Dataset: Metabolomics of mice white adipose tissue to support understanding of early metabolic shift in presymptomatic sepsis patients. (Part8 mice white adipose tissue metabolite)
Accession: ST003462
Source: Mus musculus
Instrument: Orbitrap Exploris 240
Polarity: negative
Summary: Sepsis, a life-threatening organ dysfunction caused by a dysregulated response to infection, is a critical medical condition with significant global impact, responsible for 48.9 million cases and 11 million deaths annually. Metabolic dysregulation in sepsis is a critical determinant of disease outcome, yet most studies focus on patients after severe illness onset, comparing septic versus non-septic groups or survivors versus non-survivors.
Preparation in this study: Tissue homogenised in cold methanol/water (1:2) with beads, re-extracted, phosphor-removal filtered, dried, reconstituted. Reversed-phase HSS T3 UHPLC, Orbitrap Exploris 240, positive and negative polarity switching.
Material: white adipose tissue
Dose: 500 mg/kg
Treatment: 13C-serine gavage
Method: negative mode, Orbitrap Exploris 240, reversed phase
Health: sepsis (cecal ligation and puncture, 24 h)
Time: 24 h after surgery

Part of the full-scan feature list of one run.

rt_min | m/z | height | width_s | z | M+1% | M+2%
12.67 | 450.843 | 3.1e4 | 12 | - | - | -
12.67 | 750.722 | 3.0e4 | 7 | - | - | -
12.67 | 214.880 | 2.9e4 | 9 | - | - | -
12.67 | 330.899 | 2.9e4 | 5 | - | - | -
12.68 | 604.793 | 6.4e4 | 20 | - | - | -
12.68 | 186.934 | 3.6e4 | 56 | - | - | -
12.68 | 507.876 | 3.3e4 | 9 | - | - | -
12.68 | 538.826 | 3.1e4 | 8 | - | - | -
12.69 | 266.896 | 2.8e4 | 6 | - | - | -
12.70 | 102.933 | 6.0e4 | 4 | - | - | -
12.70 | 223.951 | 4.5e4 | 262 | - | - | -
12.70 | 398.887 | 3.0e4 | 26 | - | - | -
12.71 | 276.896 | 3.9e4 | 38 | - | - | -
12.71 | 579.812 | 3.6e4 | 5 | - | - | -
12.71 | 251.915 | 3.4e4 | 9 | - | - | -
12.71 | 452.923 | 3.3e4 | 28 | - | - | -
12.71 | 191.937 | 2.8e4 | 7 | - | - | -
12.72 | 263.866 | 4.0e4 | 40 | - | - | -
12.72 | 325.907 | 3.6e4 | 10 | - | - | -
12.72 | 363.882 | 3.2e4 | 7 | - | - | -
12.74 | 219.951 | 1.2e5 | 7 | - | - | -
12.74 | 203.074 | 3.4e4 | 3 | - | - | -
12.74 | 138.899 | 3.4e4 | 8 | - | - | -
12.74 | 204.974 | 3.3e4 | 30 | - | - | -
12.74 | 468.816 | 3.3e4 | 22 | - | - | -
12.74 | 168.836 | 3.3e4 | 8 | - | - | -
12.74 | 236.920 | 3.3e4 | 24 | - | - | -
12.74 | 790.696 | 3.2e4 | 11 | - | - | -
12.74 | 557.871 | 3.0e4 | 5 | - | - | -
12.74 | 220.945 | 2.9e4 | 5 | - | - | -
12.74 | 230.905 | 2.9e4 | 5 | - | - | -
12.75 | 223.901 | 1.3e5 | 17 | - | - | -
12.75 | 159.887 | 4.8e4 | 142 | - | - | -
12.75 | 451.808 | 3.6e4 | 20 | - | - | -
12.75 | 367.878 | 3.6e4 | 9 | - | - | -
12.75 | 348.839 | 3.1e4 | 24 | - | - | -
12.75 | 141.868 | 2.9e4 | 5 | - | - | -
12.76 | 174.952 | 4.4e4 | 42 | - | - | -
12.76 | 174.926 | 4.1e4 | 44 | - | - | -
12.76 | 131.944 | 3.9e4 | 21 | - | - | -
12.76 | 285.853 | 3.7e4 | 21 | - | - | -
12.76 | 271.874 | 3.5e4 | 9 | - | - | -
12.76 | 142.929 | 3.3e4 | 10 | - | - | -
12.76 | 454.135 | 3.2e4 | 7 | - | - | -
12.76 | 157.863 | 2.8e4 | 4 | - | - | -
12.78 | 89.941 | 3.4e4 | 20 | - | - | -
12.78 | 582.881 | 3.4e4 | 15 | - | - | -
12.78 | 328.891 | 3.2e4 | 13 | - | - | -
12.79 | 748.724 | 3.4e4 | 26 | - | - | -
12.79 | 214.880 | 3.4e4 | 8 | - | - | -
12.79 | 591.762 | 3.2e4 | 3 | - | - | -
12.80 | 793.690 | 4.0e4 | 9 | - | - | -
12.80 | 541.824 | 4.0e4 | 8 | - | - | -
12.80 | 290.890 | 3.9e4 | 12 | - | - | -
12.81 | 355.849 | 4.8e4 | 13 | - | - | -
12.81 | 128.871 | 3.1e4 | 7 | - | - | -
12.82 | 102.934 | 7.6e4 | 7 | - | - | -
12.82 | 182.902 | 3.9e4 | 112 | - | - | -
12.82 | 308.864 | 3.7e4 | 18 | - | - | -
12.82 | 611.717 | 3.6e4 | 9 | - | - | -
12.82 | 372.901 | 3.5e4 | 11 | - | - | -
12.84 | 178.904 | 3.3e4 | 7 | - | - | -
12.87 | 624.754 | 3.9e4 | 47 | - | - | -
12.87 | 407.879 | 3.4e4 | 10 | - | - | -
12.87 | 597.791 | 3.2e4 | 7 | - | - | -
12.87 | 191.946 | 3.2e4 | 11 | - | - | -
12.88 | 365.884 | 4.6e4 | 49 | - | - | -
12.88 | 208.977 | 3.7e4 | 10 | - | - | -
12.89 | 223.901 | 1.2e5 | 22 | - | - | -
12.89 | 162.934 | 4.5e4 | 13 | - | - | -
12.89 | 248.922 | 3.7e4 | 26 | - | - | -
12.89 | 285.853 | 3.5e4 | 12 | - | - | -
12.89 | 320.833 | 3.1e4 | 7 | - | - | -
12.89 | 306.924 | 3.1e4 | 7 | - | - | -
12.89 | 246.908 | 2.8e4 | 9 | - | - | -
12.90 | 124.891 | 4.2e4 | 18 | - | - | -
12.90 | 778.711 | 3.5e4 | 8 | - | - | -
12.90 | 641.776 | 3.4e4 | 18 | - | - | -
12.90 | 284.878 | 3.0e4 | 8 | - | - | -
12.90 | 319.890 | 2.8e4 | 21 | - | - | -
12.91 | 538.801 | 4.0e4 | 41 | - | - | -
12.91 | 519.778 | 3.8e4 | 34 | - | - | -
12.91 | 218.952 | 2.8e4 | 5 | - | - | -
12.92 | 414.851 | 3.7e4 | 9 | - | - | -
12.92 | 186.113 | 3.4e4 | 7 | - | - | -
12.92 | 324.908 | 3.4e4 | 8 | - | - | -
12.92 | 766.696 | 2.9e4 | 5 | - | - | -
12.93 | 241.914 | 6.5e4 | 18 | - | - | -
12.93 | 142.929 | 4.4e4 | 6 | - | - | -
12.93 | 158.893 | 4.0e4 | 28 | - | - | -
12.93 | 507.876 | 3.6e4 | 7 | - | - | -
12.93 | 89.941 | 3.5e4 | 8 | - | - | -
12.93 | 154.974 | 3.4e4 | 57 | - | - | -
12.93 | 271.874 | 3.3e4 | 7 | - | - | -
12.93 | 553.877 | 3.1e4 | 7 | - | - | -
12.93 | 168.836 | 3.0e4 | 5 | - | - | -
12.93 | 418.846 | 2.8e4 | 6 | - | - | -
12.95 | 462.878 | 6.9e4 | 13 | - | - | -
12.95 | 117.000 | 4.3e4 | 11 | - | - | -
12.95 | 147.939 | 3.6e4 | 34 | - | - | -
12.95 | 598.854 | 3.6e4 | 8 | - | - | -
12.95 | 214.880 | 3.3e4 | 8 | - | - | -
12.95 | 251.915 | 2.9e4 | 7 | - | - | -
12.96 | 112.988 | 4.5e4 | 5 | - | - | -
12.96 | 337.876 | 3.4e4 | 14 | - | - | -
12.96 | 344.864 | 3.4e4 | 12 | - | - | -
12.96 | 481.793 | 3.0e4 | 7 | - | - | -
12.96 | 398.887 | 2.9e4 | 8 | - | - | -
12.96 | 678.796 | 2.9e4 | 5 | - | - | -
12.97 | 219.951 | 1.1e5 | 22 | - | - | -
12.97 | 325.907 | 3.9e4 | 3 | - | - | -
12.97 | 193.839 | 2.9e4 | 20 | - | - | -
12.98 | 178.904 | 2.9e4 | 3 | - | - | -
12.99 | 669.749 | 4.1e4 | 26 | - | - | -
12.99 | 594.838 | 3.2e4 | 11 | - | - | -
12.99 | 204.897 | 2.9e4 | 9 | - | - | -
13.00 | 487.170 | 7.5e4 | 7 | 1 | 36 | -
13.00 | 166.994 | 4.0e4 | 17 | - | - | -
13.00 | 327.907 | 3.7e4 | 6 | - | - | -
13.01 | 474.192 | 1.4e5 | 7 | 1 | 31 | -
13.01 | 503.156 | 6.3e4 | 7 | - | - | -
13.01 | 526.137 | 5.6e4 | 7 | - | - | -
13.01 | 170.833 | 4.8e4 | 20 | - | - | -
13.01 | 532.151 | 4.2e4 | 3 | - | - | -
13.01 | 500.155 | 3.7e4 | 5 | - | - | -
13.01 | 528.134 | 3.6e4 | 5 | - | - | -
13.01 | 182.902 | 3.4e4 | 5 | - | - | -
13.01 | 228.897 | 3.3e4 | 14 | - | - | -
13.02 | 102.934 | 7.4e4 | 8 | - | - | -
13.02 | 756.025 | 7.0e4 | 7 | - | - | -
13.02 | 429.267 | 7.0e4 | 6 | - | - | -
13.02 | 542.180 | 5.9e4 | 5 | - | - | -
13.02 | 620.122 | 5.9e4 | 5 | - | - | -
13.02 | 546.194 | 4.3e4 | 4 | - | - | -
13.02 | 458.129 | 4.1e4 | 5 | - | - | -
13.02 | 508.170 | 3.9e4 | 3 | - | - | -
13.02 | 463.890 | 3.4e4 | 15 | - | - | -
13.02 | 758.024 | 3.2e4 | 3 | - | - | -
13.02 | 123.911 | 3.0e4 | 26 | - | - | -
13.03 | 477.141 | 1.4e5 | 7 | 1 | 21 | 40
13.03 | 766.054 | 1.3e5 | 6 | 1 | 30 | -
13.03 | 536.166 | 9.4e4 | 6 | 1 | 41 | -
13.03 | 517.241 | 4.7e4 | 5 | - | - | -
13.03 | 224.909 | 4.3e4 | 64 | - | - | -
13.03 | 101.981 | 4.0e4 | 42 | - | - | -
13.03 | 544.819 | 3.9e4 | 4 | - | - | -
13.03 | 492.109 | 3.8e4 | 5 | - | - | -
13.03 | 407.879 | 3.5e4 | 32 | - | - | -
13.03 | 136.872 | 3.5e4 | 5 | - | - | -
13.03 | 502.157 | 3.5e4 | 7 | - | - | -
13.03 | 450.842 | 2.9e4 | 20 | - | - | -
13.04 | 445.239 | 5.0e4 | 7 | - | - | -
13.04 | 501.155 | 3.9e4 | 6 | - | - | -
13.04 | 189.940 | 3.3e4 | 14 | - | - | -
13.05 | 404.954 | 3.4e4 | 6 | - | - | -
13.05 | 690.750 | 3.2e4 | 14 | - | - | -
13.07 | 134.988 | 4.0e4 | 12 | - | - | -
13.07 | 793.691 | 3.9e4 | 11 | - | - | -
13.07 | 582.881 | 3.3e4 | 9 | - | - | -
13.07 | 624.707 | 3.1e4 | 12 | - | - | -
13.08 | 155.897 | 3.9e4 | 57 | - | - | -
13.08 | 455.787 | 3.4e4 | 18 | - | - | -
13.09 | 384.874 | 4.5e4 | 29 | - | - | -
13.09 | 132.923 | 3.8e4 | 36 | - | - | -
13.09 | 617.767 | 3.5e4 | 5 | - | - | -
13.09 | 330.899 | 2.9e4 | 10 | - | - | -
13.10 | 124.891 | 4.1e4 | 11 | - | - | -
13.10 | 285.853 | 3.9e4 | 7 | - | - | -
13.10 | 357.922 | 3.7e4 | 16 | - | - | -
13.10 | 114.949 | 3.5e4 | 7 | - | - | -
13.10 | 251.914 | 3.4e4 | 5 | - | - | -
13.10 | 162.934 | 3.3e4 | 14 | - | - | -
13.11 | 246.908 | 4.1e4 | 11 | - | - | -
13.11 | 176.949 | 3.7e4 | 46 | - | - | -
13.11 | 171.947 | 3.4e4 | 19 | - | - | -
13.11 | 611.717 | 3.0e4 | 8 | - | - | -
13.12 | 251.938 | 3.5e4 | 8 | - | - | -
13.12 | 130.984 | 3.1e4 | 5 | - | - | -
13.12 | 126.905 | 2.9e4 | 8 | - | - | -
13.13 | 102.934 | 8.0e4 | 11 | - | - | -
13.13 | 466.795 | 3.4e4 | 11 | - | - | -
13.13 | 261.889 | 2.9e4 | 15 | - | - | -
13.14 | 181.907 | 3.9e4 | 13 | - | - | -
13.14 | 228.897 | 3.4e4 | 5 | - | - | -
13.14 | 414.851 | 2.8e4 | 10 | - | - | -
13.14 | 446.833 | 2.8e4 | 6 | - | - | -
13.14 | 335.881 | 2.8e4 | 8 | - | - | -
13.15 | 131.944 | 3.3e4 | 7 | - | - | -
13.16 | 306.859 | 3.2e4 | 22 | - | - | -
13.16 | 594.838 | 2.9e4 | 11 | - | - | -
13.18 | 598.854 | 4.3e4 | 47 | - | - | -
13.18 | 342.854 | 4.2e4 | 186 | - | - | -
13.18 | 147.939 | 4.1e4 | 8 | - | - | -
13.18 | 319.890 | 3.8e4 | 26 | - | - | -
13.18 | 538.827 | 3.5e4 | 5 | - | - | -
13.18 | 517.780 | 3.3e4 | 7 | - | - | -
13.18 | 482.811 | 2.9e4 | 8 | - | - | -
13.19 | 327.906 | 3.7e4 | 19 | - | - | -
13.19 | 271.874 | 3.7e4 | 12 | - | - | -
13.19 | 191.946 | 3.5e4 | 17 | - | - | -
